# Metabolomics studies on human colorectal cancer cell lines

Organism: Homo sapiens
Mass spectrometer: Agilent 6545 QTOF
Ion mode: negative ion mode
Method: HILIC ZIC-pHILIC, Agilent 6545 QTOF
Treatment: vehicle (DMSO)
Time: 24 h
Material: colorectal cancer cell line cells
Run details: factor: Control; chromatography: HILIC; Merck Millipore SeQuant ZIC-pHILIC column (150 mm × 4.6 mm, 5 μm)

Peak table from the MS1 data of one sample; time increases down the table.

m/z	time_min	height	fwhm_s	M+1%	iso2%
98.956	11.59	2.2e3	19	-	-
562.899	11.60	3.5e3	5	-	-
594.989	11.61	2.2e3	11	-	-
494.994	11.62	3.7e3	9	-	-
139.015	11.62	2.3e3	28	-	-
138.000	11.63	2.1e3	16	-	-
280.903	11.65	2.3e3	107	-	-
303.110	11.67	2.6e3	14	-	-
326.050	11.67	2.5e3	11	-	-
235.007	11.68	4.9e3	402	-	-
217.100	11.71	5.1e3	17	-	-
326.035	11.71	3.9e3	5	-	-
189.034	11.71	2.6e3	12	-	-
303.108	11.76	2.7e3	14	-	-
283.163	11.76	2.3e3	22	-	-
373.103	11.76	2.3e3	11	-	-
189.037	11.78	2.4e3	9	-	-
311.189	11.78	2.4e3	24	-	-
161.045	11.79	6.5e3	20	-	-
131.091	11.81	9.0e3	18	-	-
418.099	11.81	4.7e3	4	-	-
155.024	11.83	5.2e3	24	-	-
213.030	11.83	3.9e3	21	-	-
281.132	11.83	2.9e3	12	-	-
155.010	11.84	9.4e3	24	-	-
213.013	11.84	7.4e3	20	-	-
281.111	11.84	6.2e3	20	-	-
131.104	11.84	4.7e3	20	-	-
488.962	11.84	3.2e3	176	-	-
603.987	11.84	2.5e3	7	-	-
223.170	11.85	2.8e3	85	-	-
133.051	11.85	2.6e3	17	-	-
135.104	11.86	2.8e3	18	-	-
138.019	11.86	2.6e3	59	-	-
98.956	11.86	2.2e3	34	-	-
150.017	11.88	8.6e3	22	-	-
111.032	11.88	4.1e3	22	-	-
161.061	11.89	3.7e3	16	-	-
267.159	11.89	3.0e3	31	-	-
149.045	11.89	2.5e3	21	-	-
287.132	11.92	2.2e3	21	-	-
279.079	11.93	7.0e3	16	-	-
1049.034	11.93	3.2e3	24	-	-
281.002	11.94	5.0e3	116	-	-
257.078	11.94	2.8e3	17	-	-
150.032	11.95	4.4e3	24	-	-
111.000	11.95	3.6e3	212	-	-
247.460	11.95	3.2e3	11	-	-
130.040	11.96	5.2e3	20	-	-
562.898	11.96	3.5e3	9	-	-
280.064	11.96	2.3e3	14	-	-
380.999	11.97	2.3e3	18	-	-
255.981	11.97	2.1e3	22	-	-
198.956	11.98	5.1e3	5	-	-
258.939	12.01	2.4e3	16	-	-
112.028	12.02	2.6e3	70	-	-
208.025	12.02	2.2e3	9	-	-
435.104	12.03	5.7e3	9	-	-
544.993	12.03	3.1e3	9	-	-
581.958	12.03	2.2e3	307	-	-
418.099	12.05	4.9e3	12	-	-
379.976	12.07	2.6e3	21	-	-
131.024	12.10	4.7e3	20	-	-
111.033	12.12	2.3e3	7	-	-
235.025	12.12	2.1e3	13	-	-
430.973	12.13	3.1e3	120	-	-
435.105	12.15	6.5e3	11	-	-
189.034	12.16	3.4e3	24	-	-
331.001	12.18	3.8e3	68	-	-
325.205	12.19	2.9e3	9	-	-
253.048	12.19	2.3e3	21	-	-
173.056	12.20	3.3e3	18	-	-
247.458	12.20	2.7e3	5	-	-
94.005	12.20	2.3e3	26	-	-
268.009	12.20	2.2e3	70	-	-
252.033	12.21	4.5e3	46	-	-
436.110	12.21	2.2e3	10	-	-
96.990	12.22	2.4e3	10	-	-
325.204	12.25	2.5e3	45	-	-
344.999	12.28	5.2e3	73	-	-
140.986	12.28	3.3e3	11	-	-
233.039	12.28	2.9e3	27	-	-
353.079	12.29	4.7e3	32	-	-
174.956	12.30	2.9e3	22	-	-
247.456	12.30	2.7e3	6	-	-
444.995	12.31	3.6e3	9	-	-
298.913	12.31	2.8e3	41	-	-
411.089	12.32	2.1e3	40	-	-
187.090	12.33	7.5e3	19	-	-
326.051	12.33	3.1e3	48	-	-
188.093	12.36	2.2e3	27	-	-
178.071	12.37	2.4e3	7	-	-
147.029	12.38	4.8e3	34	-	-
304.053	12.38	3.7e3	28	-	-
233.039	12.39	3.1e3	19	-	-
394.998	12.40	4.8e3	4	-	-
342.023	12.40	2.7e3	20	-	-
283.163	12.40	2.5e3	23	-	-
126.033	12.40	2.3e3	8	-	-
232.942	12.41	2.3e3	30	-	-
144.045	12.42	5.9e3	32	-	-
170.080	12.43	2.5e3	26	-	-
293.195	12.43	2.2e3	7	-	-
192.033	12.46	2.2e3	20	-	-
144.030	12.47	5.7e3	22	-	-
95.992	12.47	2.4e3	107	-	-
494.993	12.48	4.0e3	26	-	-
247.454	12.48	2.9e3	11	-	-
295.002	12.48	2.5e3	26	-	-
126.020	12.49	4.6e3	13	-	-
61.003	12.49	3.5e3	21	-	-
60.993	12.50	5.9e3	18	-	-
235.025	12.50	2.5e3	23	-	-
131.090	12.52	9.0e3	20	-	-
96.990	12.52	2.3e3	14	-	-
694.984	12.52	2.1e3	7	-	-
104.035	12.54	9.3e3	19	-	-
98.037	12.54	9.0e3	20	-	-
320.032	12.54	7.9e3	23	-	-
562.898	12.54	3.5e3	6	-	-
72.046	12.55	7.7e3	18	-	-
72.056	12.55	4.6e3	18	-	-
438.965	12.55	2.6e3	216	-	-
104.048	12.56	5.1e3	19	-	-
95.992	12.56	2.4e3	3	-	-
189.034	12.57	3.7e3	17	-	-
84.057	12.58	6.5e3	20	-	-
394.998	12.58	4.8e3	9	-	-
416.111	12.58	4.3e3	8	-	-
168.028	12.58	3.9e3	20	-	-
231.021	12.59	4.6e3	18	-	-
373.085	12.60	3.6e3	7	-	-
397.987	12.60	2.7e3	22	-	-
173.098	12.64	3.3e3	26	-	-
173.081	12.65	6.7e3	24	-	-
444.995	12.65	3.9e3	20	-	-
231.041	12.66	2.3e3	14	-	-
220.936	12.66	2.1e3	64	-	-
326.035	12.67	4.7e3	6	-	-
154.054	12.67	2.4e3	54	-	-
326.051	12.68	2.7e3	5	-	-
616.063	12.72	2.3e3	233	-	-
562.899	12.74	3.9e3	7	-	-
594.989	12.74	2.4e3	28	-	-
326.031	12.75	5.8e3	102	-	-
435.105	12.76	4.8e3	25	-	-
342.025	12.76	2.8e3	43	-	-
353.100	12.76	2.3e3	11	-	-
125.004	12.77	7.2e3	21	-	-
416.112	12.77	3.9e3	15	-	-
189.039	12.78	4.5e3	27	-	-
255.232	12.78	3.0e3	212	-	-
250.976	12.78	2.2e3	60	-	-
255.252	12.78	2.1e3	10	-	-
233.039	12.80	3.6e3	80	-	-
373.082	12.81	3.5e3	15	-	-
150.040	12.81	2.8e3	24	-	-
187.061	12.84	5.3e3	22	-	-
138.019	12.84	2.4e3	28	-	-
188.035	12.86	7.4e3	151	-	-
418.099	12.86	4.8e3	14	24	-
116.928	12.86	2.3e3	36	-	-
322.009	12.87	8.4e3	20	-	-
319.076	12.87	4.7e3	15	-	-
188.052	12.87	3.5e3	123	-	-
319.097	12.87	2.3e3	13	-	-
143.071	12.87	2.2e3	24	-	-
374.113	12.92	2.3e3	22	-	-
149.061	12.92	2.2e3	24	-	-
149.047	12.93	4.0e3	23	-	-
603.988	12.93	2.8e3	3	-	-
158.054	12.94	2.8e3	43	-	-
189.079	12.95	5.1e3	12	-	-
113.074	12.95	5.0e3	35	-	-
293.114	12.96	3.3e3	20	-	-
373.104	12.96	2.2e3	16	-	-
416.112	12.99	3.7e3	11	-	-
204.086	13.00	3.7e3	23	-	-
84.009	13.01	2.1e3	146	-	-
173.076	13.01	2.1e3	5	-	-
189.090	13.04	2.5e3	5	-	-
225.083	13.04	2.4e3	9	-	-
113.060	13.05	9.8e3	37	-	-
172.086	13.05	9.1e3	18	-	-
394.998	13.05	4.5e3	6	-	-
225.065	13.05	4.0e3	21	-	-
128.080	13.07	2.5e3	20	-	-
377.048	13.07	2.5e3	18	-	-
173.071	13.09	2.5e3	9	-	-
494.993	13.10	3.6e3	22	-	-
295.003	13.10	2.2e3	11	-	-
187.097	13.11	4.5e3	20	-	-
444.996	13.12	3.4e3	18	-	-
158.028	13.13	2.6e3	14	-	-
189.035	13.14	3.0e3	6	-	-
113.035	13.16	8.6e3	18	-	-
235.025	13.16	2.5e3	38	-	-
187.114	13.17	2.2e3	22	-	-
329.116	13.18	2.3e3	58	-	-
373.082	13.19	3.6e3	41	25	-
